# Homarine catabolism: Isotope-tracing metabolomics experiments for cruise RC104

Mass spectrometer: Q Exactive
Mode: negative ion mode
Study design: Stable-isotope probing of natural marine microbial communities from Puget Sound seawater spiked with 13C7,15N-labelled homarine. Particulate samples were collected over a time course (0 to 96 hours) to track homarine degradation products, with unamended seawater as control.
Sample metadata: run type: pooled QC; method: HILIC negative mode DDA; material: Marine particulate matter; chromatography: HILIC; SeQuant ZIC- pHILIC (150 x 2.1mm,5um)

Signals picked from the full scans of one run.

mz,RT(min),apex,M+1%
82.0285,6.86,5.6e4,-
105.0444,6.86,5.5e4,-
154.0862,6.86,4.7e4,-
130.0398,6.86,3.5e4,-
204.9124,6.86,3.3e4,-
199.1695,6.86,2.5e4,-
65.9972,6.86,2.1e4,-
132.0191,6.86,1.7e4,-
175.0616,6.86,1.4e4,-
141.0002,6.88,7.5e4,-
188.9385,6.88,6.4e4,-
121.0282,6.88,2.8e4,-
61.0167,6.90,9.2e4,-
212.0253,6.90,1.7e4,-
152.0341,6.90,1.4e4,-
157.0121,6.92,3.4e4,-
141.0181,6.94,2.4e4,-
197.0049,6.94,1.5e4,-
236.1242,6.94,1.4e4,-
61.0364,6.94,1.3e4,-
61.0171,6.97,7.2e4,-
101.0230,6.97,2.7e4,-
212.2381,6.97,2.5e4,-
145.0507,6.99,7.8e4,-
121.0507,6.99,6.0e4,-
120.0554,6.99,5.5e4,-
148.0504,6.99,5.1e4,-
163.0615,6.99,4.2e4,-
131.0351,6.99,4.0e4,-
133.0506,6.99,3.9e4,-
122.0347,6.99,3.6e4,-
63.9912,6.99,3.4e4,-
147.0665,6.99,2.9e4,-
108.0554,6.99,2.6e4,-
171.0666,6.99,2.5e4,-
121.0394,6.99,2.1e4,-
146.0712,6.99,1.8e4,-
129.0544,6.99,1.7e4,-
136.0270,6.99,1.4e4,-
118.0397,7.01,2.7e4,-
